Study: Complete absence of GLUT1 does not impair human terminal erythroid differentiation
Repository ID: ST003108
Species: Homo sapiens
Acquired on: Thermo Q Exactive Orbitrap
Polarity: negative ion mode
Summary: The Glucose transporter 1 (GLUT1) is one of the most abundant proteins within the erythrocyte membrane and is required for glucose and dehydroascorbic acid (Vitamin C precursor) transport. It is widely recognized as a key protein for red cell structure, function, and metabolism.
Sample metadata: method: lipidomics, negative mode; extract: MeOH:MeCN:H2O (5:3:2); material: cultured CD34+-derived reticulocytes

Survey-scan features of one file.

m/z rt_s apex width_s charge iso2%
210.1131 77 1.4e4 19 - -
333.2074 77 1.2e4 5 - -
162.0479 77 9.5e3 14 - -
132.9222 77 8.1e3 2 - -
373.1424 78 4.2e4 3 - -
279.1602 78 1.6e4 3 - -
375.1395 78 1.3e4 2 - -
235.1702 78 1.3e4 3 - -
238.1195 78 9.5e3 12 - -
247.1702 78 1.5e5 3 - -
785.1731 78 5.5e4 2 1 -
313.2386 78 2.9e4 4 - -
193.1591 78 1.6e4 2 - -
237.8711 78 1.1e4 10 - -
282.2520 78 1.1e4 13 - -
280.0616 78 1.0e4 2 - -
178.0614 78 8.4e3 3 - -
167.0704 79 2.3e4 8 - -
366.2650 79 2.0e4 2 - -
205.1592 79 1.6e4 7 - -
445.1869 79 1.1e4 3 - -
226.1809 79 1.1e4 4 - -
166.0626 79 9.6e4 3 - -
151.0390 79 3.9e4 3 - -
243.1964 79 3.5e4 6 - -
299.1655 79 2.1e4 2 - -
394.9760 79 1.4e4 2 - -
228.1683 79 1.4e4 4 - -
245.1505 79 1.2e4 8 - -
128.0704 79 1.0e4 10 - -
253.1445 79 8.4e3 3 - -
130.0861 79 7.9e3 4 - -
475.2009 79 4.5e4 2 - -
202.9869 79 2.2e4 53 - -
319.1918 79 1.2e4 2 - -
215.0510 79 9.7e3 7 - -
448.3071 80 6.9e4 2 1 -
417.2283 80 2.8e4 3 - -
271.9406 80 2.3e4 21 - -
219.0068 80 1.9e4 51 - -
227.9895 80 1.0e4 5 - -
238.0943 80 1.0e4 4 - -
193.0864 80 9.1e4 3 - -
327.1353 80 2.4e4 2 - -
237.9736 80 1.5e4 10 - -
816.1799 80 1.1e4 3 - -
501.3042 80 9.5e3 2 - -
197.0814 80 9.4e3 3 - -
234.8720 80 9.1e3 4 - -
483.3442 81 2.6e4 2 - -
243.1601 81 5.2e4 4 - -
477.2132 81 1.4e4 17 - -
203.9994 81 1.1e4 13 - -
217.0135 81 9.0e3 15 - -
349.2023 81 3.2e4 2 - -
242.2205 81 2.8e4 65 - -
219.1387 81 1.9e4 2 - -
495.2601 81 1.8e4 2 - -
286.1663 81 1.5e4 23 - -
148.9691 81 8.6e3 2 - -
291.1604 82 5.1e4 4 - -
267.1968 82 3.8e4 3 - -
315.1970 82 2.5e4 2 - -
207.1022 82 1.4e4 2 - -
229.1806 82 1.4e4 17 - -
253.1557 82 9.8e3 10 - -
243.1349 82 9.2e3 4 - -
179.0930 82 8.6e3 4 - -
237.9501 82 8.3e3 4 - -
394.9759 82 2.2e4 2 - -
175.0756 82 1.4e4 2 - -
199.1154 83 5.9e4 2 - -
862.4571 83 5.3e4 2 1 -
239.1650 83 1.9e4 13 - -
343.1402 83 1.1e4 2 - -
298.0464 83 1.1e4 3 - -
160.9729 83 1.0e4 7 - -
295.1089 83 1.2e5 2 1 -
215.1648 83 2.7e4 8 - -
284.1617 83 1.5e4 23 - -
219.1135 83 1.1e4 5 - -
241.1555 83 1.1e4 4 - -
143.0815 83 1.1e4 12 - -
242.1396 83 1.0e4 11 - -
139.0753 83 9.3e3 11 - -
255.1966 84 1.6e5 4 1 -
217.0866 84 9.4e4 3 - -
411.2390 84 5.2e4 3 - -
1115.2126 84 1.3e4 16 - -
393.9628 84 1.2e4 17 - -
817.1561 84 1.1e4 6 - -
392.9652 84 1.1e4 4 - -
213.9079 84 9.8e3 11 - -
234.1580 84 8.1e3 3 - -
283.1107 84 3.1e4 2 - -
846.1524 84 1.5e4 2 - -
200.1286 84 1.2e4 21 - -
192.8558 84 9.9e3 8 - -
177.0912 84 8.3e4 3 - -
305.1976 84 1.6e4 15 - -
